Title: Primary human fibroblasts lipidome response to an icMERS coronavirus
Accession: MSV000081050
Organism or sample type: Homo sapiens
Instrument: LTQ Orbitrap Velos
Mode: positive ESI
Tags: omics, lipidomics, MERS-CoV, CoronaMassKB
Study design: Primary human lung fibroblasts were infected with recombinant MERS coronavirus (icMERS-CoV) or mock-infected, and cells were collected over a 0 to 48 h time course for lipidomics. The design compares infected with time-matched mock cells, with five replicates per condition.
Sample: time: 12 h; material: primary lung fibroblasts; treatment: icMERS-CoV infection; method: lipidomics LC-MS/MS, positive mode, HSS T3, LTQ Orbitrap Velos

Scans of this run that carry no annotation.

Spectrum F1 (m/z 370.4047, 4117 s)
352.427,100 353.365,17 288.306,5 234.132,3 244.278,3 310.328,3 190.198,3 161.145,2 147.135,2 257.324,2 217.226,2 246.277,2 283.252,2

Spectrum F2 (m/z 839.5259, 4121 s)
779.778,100 780.742,39 778.918,10 463.556,7 655.777,5 445.529,4 184.021,3 792.745,2

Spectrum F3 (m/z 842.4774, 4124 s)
184.074,100 842.477,14 185.076,6 708.913,6 322.838,5 223.959,5 813.069,5 411.130,5 719.345,4 778.700,4 301.302,4 418.122,4 653.571,4 417.941,4 356.046,4 417.053,4

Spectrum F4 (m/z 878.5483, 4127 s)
184.074,100 185.076,8 737.642,7 357.345,5 769.714,5 818.541,5 864.328,5 104.106,5 300.684,4 138.117,4 323.704,4 566.617,4 578.860,4 95.872,4

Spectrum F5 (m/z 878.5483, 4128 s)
861.021,100 819.818,73 737.888,63 640.495,43 818.932,37 835.796,36 860.061,32 604.638,29 862.014,25 815.979,24 796.956,23 639.561,22 605.661,21 694.702,19 184.100,19 834.963,19 821.110,18 844.006,18

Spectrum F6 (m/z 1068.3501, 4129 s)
221.085,100 225.043,83 149.045,58 239.095,43 299.062,37 281.052,36 222.085,21 226.043,19 295.103,15 207.033,14 282.052,12 300.062,12 167.056,9 355.070,9 240.096,9 147.066,7 209.012,7 296.105,6

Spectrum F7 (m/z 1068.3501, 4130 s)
221.085,100 225.044,87 149.045,50 239.096,42 299.063,40 281.052,39 295.104,18 207.033,16 355.071,14 167.056,9 147.066,7 209.012,7 285.010,6 369.123,5 359.030,5 341.019,3 227.023,3 313.114,3

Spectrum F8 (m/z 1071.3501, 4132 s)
221.085,100 225.044,87 149.045,60 239.096,40 222.085,34 281.052,34 299.063,32 226.044,28 223.082,21 227.040,21 300.063,18 282.052,16 240.096,15 207.033,14 283.049,12 167.056,12 301.060,12 295.104,11

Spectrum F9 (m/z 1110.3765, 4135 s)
1093.166,100 1094.319,68 1052.183,27 1051.345,26 1023.528,26 1049.154,26 1076.152,25 987.039,24 879.935,21 839.902,21 528.255,20 709.733,19 986.070,18 1050.019,17 1075.512,17 838.930,17 1053.575,17 1059.333,16

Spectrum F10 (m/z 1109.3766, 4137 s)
1092.217,100 1093.330,62 837.895,54 1050.085,44 1075.671,33 838.806,33 1060.160,33 1051.117,26 996.122,24 723.645,19 1004.164,17 1077.517,17 985.971,17 885.059,17 1074.248,17 587.818,17 935.998,16 814.322,16

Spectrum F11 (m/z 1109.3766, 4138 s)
837.895,100 1091.342,97 504.548,72 1092.334,60 1033.033,29 1022.069,28 1047.234,28 1051.149,28 1050.148,26 888.936,24 1065.150,22 778.671,22 506.583,20 1049.005,18 1024.854,18 1073.082,18 637.635,18 1020.863,17

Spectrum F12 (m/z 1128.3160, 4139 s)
221.085,100 355.071,92 149.045,84 359.029,80 225.043,79 299.062,78 281.051,75 341.018,63 285.010,51 356.071,45 239.095,43 360.030,31 342.018,29 415.037,27 222.086,25 300.062,23 282.052,23 429.089,19

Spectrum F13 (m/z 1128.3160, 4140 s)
355.071,100 221.085,90 359.029,74 281.052,69 225.043,68 299.062,67 341.018,65 149.045,62 285.010,48 239.095,36 415.037,30 400.985,22 429.089,20 344.977,19 266.999,14 167.056,13 207.033,13 147.066,10

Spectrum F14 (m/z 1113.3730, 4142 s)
1095.287,100 1096.238,23 1077.455,21 1054.017,19 1053.317,13 1054.771,13 501.546,12 837.884,11 920.197,10 1051.093,10 526.725,10 836.001,10 1029.156,9 474.439,8 480.512,8 475.418,8 1009.202,8 606.833,7

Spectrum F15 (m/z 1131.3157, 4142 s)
221.085,100 149.045,88 225.044,80 355.071,76 281.052,66 299.063,62 359.030,57 341.018,51 356.072,50 285.010,45 239.096,39 357.069,38 300.063,36 360.030,35 222.085,32 342.019,31 282.052,30 361.027,30

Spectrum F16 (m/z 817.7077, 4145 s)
184.008,100 799.844,27 185.006,27 186.016,7

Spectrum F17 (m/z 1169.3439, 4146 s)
1152.200,100 1112.155,34 478.381,30 532.485,29 1135.390,25 1110.234,23 956.953,21 550.801,21 539.362,20 1133.997,20 1153.406,19 1068.307,19 1023.190,18 1056.229,18 976.966,18 546.801,18 814.030,18 544.405,15

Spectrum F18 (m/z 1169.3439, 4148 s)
1151.477,100 515.518,24 1081.528,22 1111.339,22 1036.221,19 1023.251,19 910.094,18 542.711,18 1152.529,16 1093.301,16 586.809,15 1119.364,15 1112.682,15 784.923,15 891.998,15 1109.949,14 1018.822,14 943.186,14

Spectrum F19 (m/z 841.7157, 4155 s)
183.966,100 823.851,34 782.792,13 781.745,6 783.793,5 823.087,3 756.791,2 794.795,2

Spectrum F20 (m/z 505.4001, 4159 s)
487.583,100 488.466,25 486.759,15 447.452,14 497.218,11 167.204,9 496.254,8 469.555,8 111.112,8 484.334,7 207.222,7 463.450,6 379.418,6 281.344,5 444.870,5 439.462,5 373.680,4 429.483,4

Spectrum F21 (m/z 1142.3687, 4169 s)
221.085,100 225.044,92 149.045,52 281.052,41 299.063,40 239.096,38 207.033,15 295.104,14 355.071,13 167.056,10 147.066,9 209.012,8 285.010,6 369.123,4 341.019,4 359.030,4 227.023,3 267.000,2

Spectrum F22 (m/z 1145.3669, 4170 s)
370.311,100 295.161,88 369.281,85 281.153,72 371.242,56 296.219,48 282.131,45 297.137,41 1127.222,28 518.540,26 266.938,26 283.134,21 592.832,18 299.142,16 372.326,16 443.256,13 300.129,11 1128.094,10

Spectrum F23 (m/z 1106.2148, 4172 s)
553.613,100 552.610,60 554.616,42 296.332,6 555.618,5 297.336,4 535.603,2

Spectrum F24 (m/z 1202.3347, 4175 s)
429.083,100 355.065,55 430.137,52 280.991,45 340.995,39 503.184,34 504.106,28 356.049,27 650.770,17 651.769,15 342.004,13 282.061,13 1185.626,12 324.934,12 1186.512,11 298.990,11 358.958,9 415.080,9

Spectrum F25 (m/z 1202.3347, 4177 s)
429.131,100 355.057,67 503.163,38 280.997,33 341.018,31 650.832,28 324.967,16 415.073,12 299.055,12 359.021,10 1185.202,9 327.080,6 267.010,6 295.111,4 1183.865,4 345.001,4 1169.319,4 577.116,4

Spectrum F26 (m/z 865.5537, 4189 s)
491.561,100 473.558,75 805.713,28 340.031,14 806.726,10 848.596,8 807.671,7 847.917,4 319.250,2 846.821,2

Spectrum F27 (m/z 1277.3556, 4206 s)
355.086,100 429.203,82 430.132,58 503.249,47 281.115,47 356.105,44 431.121,43 341.017,41 357.160,32 504.299,26 505.179,25 325.063,24 326.960,18 342.028,17 282.075,16 359.148,15 1260.587,14 415.153,12

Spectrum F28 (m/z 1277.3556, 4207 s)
355.079,100 429.122,94 341.045,43 356.056,43 430.137,43 281.012,42 503.158,38 504.211,34 1260.341,18 415.077,15 359.024,12 342.100,11 326.995,10 324.975,10 1259.394,9 1242.303,8 325.993,8 299.089,8

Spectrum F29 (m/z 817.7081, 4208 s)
184.039,100 799.929,26 185.032,23 186.033,8 799.222,3

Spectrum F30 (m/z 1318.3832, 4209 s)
1301.420,100 1302.336,51 683.664,32 1259.386,29 1176.766,27 1261.405,27 1008.069,18 755.924,18 967.085,16 1238.784,15 1117.909,15 695.821,15 708.770,14 1260.252,13 942.099,13 1123.218,13 575.749,12 547.668,12

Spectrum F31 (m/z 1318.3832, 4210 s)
1300.559,100 1258.401,45 1282.445,37 735.665,35 1231.488,34 677.878,29 1286.651,28 694.941,26 707.738,24 925.050,23 1020.980,22 682.862,20 638.662,20 1284.206,20 559.555,20 1035.966,20 706.910,19 1240.475,18

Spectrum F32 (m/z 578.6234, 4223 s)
560.761,100 561.728,70 266.323,5 296.369,4 282.316,4 239.252,4 506.836,4 520.535,3 559.843,3

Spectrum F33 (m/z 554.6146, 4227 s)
554.616,100 297.336,42 296.332,33 535.603,23 536.607,6 298.339,5 301.330,5 300.327,4

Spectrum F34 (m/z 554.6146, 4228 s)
535.904,100 297.546,33 296.573,28

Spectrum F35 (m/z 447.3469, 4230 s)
289.157,100 141.075,80 307.234,37 85.022,21 99.063,18 149.076,7 287.696,3 429.460,2

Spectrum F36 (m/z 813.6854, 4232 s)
184.043,100 795.991,29 795.365,12 753.747,9 754.757,7 756.051,5 557.508,3 559.618,3

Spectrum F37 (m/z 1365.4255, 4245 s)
225.043,100 221.084,84 149.045,55 281.052,42 299.062,36 239.095,32 207.033,17 222.085,16 226.043,15 300.061,10 167.057,9 227.038,9 282.051,9 209.014,8 240.097,7 647.767,6 301.072,5 522.947,5

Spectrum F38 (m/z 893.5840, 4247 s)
501.569,100 519.632,89 876.045,36 808.784,28 875.021,15 340.060,14 524.747,13 518.995,13 865.884,9 184.113,9 836.020,9 552.913,8 637.762,8 624.655,8 835.029,8 610.754,7 650.841,7 612.091,7

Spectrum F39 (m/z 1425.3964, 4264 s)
429.151,100 355.128,89 431.159,54 341.099,49 325.062,45 356.182,43 430.203,38 1367.659,35 1407.985,31 504.205,24 503.202,22 357.146,22 342.144,20 1366.343,20 505.333,19 851.070,17 694.958,16 654.886,15

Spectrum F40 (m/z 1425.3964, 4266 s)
429.113,100 355.039,78 503.206,59 356.082,57 849.495,51 415.143,50 340.976,46 430.220,36 860.218,32 1104.342,27 457.254,27 656.785,26 1363.573,26 1027.276,24 1391.353,23 1395.101,22 1388.449,22 1406.262,22

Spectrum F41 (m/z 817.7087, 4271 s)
184.011,100 799.767,29 185.014,21 185.999,8 581.849,3

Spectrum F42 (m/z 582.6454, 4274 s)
563.948,100 353.657,7 352.683,5

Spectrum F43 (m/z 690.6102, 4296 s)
340.358,100 312.326,97 184.074,8 368.390,8 284.294,5 123.118,3 95.086,3 579.479,3 109.101,3 137.132,3 249.926,3 136.114,3 209.159,2 352.069,2 449.175,2 105.041,2 545.112,2 671.319,2

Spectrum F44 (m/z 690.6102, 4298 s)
340.406,100 312.385,74 370.451,42 673.806,33 371.443,24 672.929,22 284.310,8 630.653,5 632.369,5 672.158,5 655.729,4 424.450,3 562.707,2

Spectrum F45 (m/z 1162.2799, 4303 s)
581.644,100 582.647,51 580.641,49 563.634,2

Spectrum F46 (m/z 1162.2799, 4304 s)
581.776,100 582.772,51 580.804,51

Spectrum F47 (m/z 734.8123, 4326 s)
717.747,100 184.056,15 536.758,4 716.042,3 155.041,2

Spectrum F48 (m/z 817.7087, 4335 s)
184.032,100 799.798,32 185.037,20 186.021,8 581.785,4 800.697,2

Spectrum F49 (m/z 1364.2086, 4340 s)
1346.536,100 1345.428,27 1246.545,20 1317.378,20 1290.503,18 1334.199,17 1328.417,17 755.901,17 737.988,16 1305.396,15 619.450,15 757.852,15 1355.936,14 753.806,14 603.395,14 1354.953,14 1280.099,13 725.868,12

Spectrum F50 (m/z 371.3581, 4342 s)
244.205,100 259.197,87 245.176,72 260.269,62 288.256,62 258.218,60 234.294,60 204.145,49 162.025,48 216.138,47 190.112,44 235.283,41 147.115,40 136.078,40 274.217,38 148.112,38 230.250,37 176.120,35

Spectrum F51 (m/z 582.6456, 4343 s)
563.814,100 564.828,38

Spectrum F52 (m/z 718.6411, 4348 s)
340.358,100 184.074,54 577.520,11 97.101,2 95.085,2 109.101,2

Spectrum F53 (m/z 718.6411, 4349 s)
370.409,100 340.384,91 371.402,65 369.393,53 701.712,40 577.603,33 700.817,19 351.252,10 184.030,9 699.787,7 658.026,3 683.707,3 691.954,3 642.622,3 658.916,2 660.682,2 687.885,2 656.830,2

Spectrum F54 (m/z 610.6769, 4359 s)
592.481,100 353.800,31 591.619,13 297.162,12 298.359,10

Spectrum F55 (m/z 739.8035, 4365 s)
608.672,100 132.139,12 352.395,10 296.332,10 590.661,8 609.676,5

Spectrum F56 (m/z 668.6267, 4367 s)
370.415,100 371.440,66 650.686,41 369.381,40 651.646,21 311.344,14 283.261,9 610.758,9 517.847,5 526.607,5 417.256,4 416.156,4 598.615,4 640.765,4 549.728,3 493.861,3 592.669,3 571.731,3

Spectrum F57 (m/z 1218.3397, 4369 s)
609.854,100 609.070,70 610.701,55

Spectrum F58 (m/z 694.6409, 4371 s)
370.407,100 371.429,56 369.407,41 677.788,28 677.048,13 327.376,7 634.859,3 311.377,2 368.712,2 636.779,2

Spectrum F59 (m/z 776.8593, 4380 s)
759.898,100 759.224,27 758.154,6 392.309,5 197.193,4 169.076,3 183.196,3 184.034,3 155.059,2 211.203,2 195.190,2

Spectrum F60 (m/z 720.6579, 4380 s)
184.074,100 356.389,4 608.632,4 338.379,4 590.623,3 351.230,3 352.237,2

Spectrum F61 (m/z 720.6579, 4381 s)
370.418,100 371.423,48 369.418,41 703.829,33 703.010,11 184.019,9 590.849,4 608.777,3 702.154,3 244.259,3 660.866,3 353.417,2

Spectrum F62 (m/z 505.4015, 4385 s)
487.493,100 497.182,31 488.464,30 469.495,11 428.328,7 289.246,6 486.579,5 447.384,5 460.334,5 395.379,5 219.092,4 461.472,4 416.418,4 462.544,4 283.252,4 191.213,4 342.240,3 256.171,3

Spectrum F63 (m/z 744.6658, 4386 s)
184.074,100 603.538,20 475.507,12 375.146,10 476.517,9 474.505,8 373.223,5 684.719,5 460.817,5 97.101,5 96.080,5 109.101,4 180.161,4 430.942,4 609.351,4 103.065,4 131.060,4

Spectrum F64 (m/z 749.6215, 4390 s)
184.074,100 381.277,91 749.621,90 185.077,12 369.352,7 161.133,3 125.000,2

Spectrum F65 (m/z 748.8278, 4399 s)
183.992,100 731.864,32 381.375,23 730.853,19 364.371,8 607.691,5 688.627,5 328.376,4 385.327,3 184.961,2 712.702,2

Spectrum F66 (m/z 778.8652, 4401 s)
761.940,100 761.092,47 654.829,33 392.333,25 743.781,19 655.739,15 507.651,12 580.703,9 387.380,8 521.572,7 535.644,7 742.630,6 760.162,5 637.839,5 393.480,5 718.721,4 720.713,3 209.174,3

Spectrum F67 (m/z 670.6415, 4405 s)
369.327,100 371.396,90 553.780,84 370.371,79 653.599,73 652.751,58 634.802,34 552.753,32 610.539,31 612.707,22 453.398,22 523.523,21 345.343,18 425.370,18 537.590,17 397.372,17 555.390,14 635.676,14

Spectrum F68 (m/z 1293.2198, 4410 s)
1276.495,100 1041.831,96 1060.225,45 1039.897,42 1233.600,29 1234.567,27 1021.200,26 1083.972,23 1099.462,23 1277.777,21 1083.062,20 819.732,19 984.349,18 1078.066,16 1153.384,16 1122.168,16 1275.475,16 825.004,14

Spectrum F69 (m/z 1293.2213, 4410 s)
1275.796,100 666.730,42 1041.914,34 708.813,32 1276.942,28 1235.425,28 1233.591,28 1082.068,26 1274.520,26 1039.831,24 1282.674,24 680.686,22 1232.730,21 1245.363,20 1188.350,19 1230.700,17 789.882,16 1010.754,15

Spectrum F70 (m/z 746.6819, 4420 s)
184.074,100 605.550,3

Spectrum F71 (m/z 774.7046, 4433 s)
370.369,100 369.340,53 183.988,41 371.357,40 757.855,34 756.842,27 390.456,8 633.721,6 745.946,5 714.791,4 746.845,3 716.598,3 713.718,3 405.355,3 452.699,3 385.462,2 738.864,2 520.754,2

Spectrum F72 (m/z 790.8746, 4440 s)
184.074,100 790.877,37 185.077,9 186.078,4 125.000,3 534.601,3 772.861,2

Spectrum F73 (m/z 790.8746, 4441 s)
773.943,100 184.019,54 773.046,48 605.702,22 534.673,10 649.790,10 185.042,8 592.826,7 772.216,6 744.995,6 747.741,6 732.884,5 663.644,4 755.973,4 761.802,4 519.579,4 730.829,4 535.662,4

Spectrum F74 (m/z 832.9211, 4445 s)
832.925,100 184.074,27 576.641,3 814.903,3 520.584,2 355.379,2 380.278,2 295.309,2 469.387,2 486.031,2 122.932,2 300.800,2 543.701,2 537.138,2 569.744,2 201.170,2 123.900,2 175.046,2
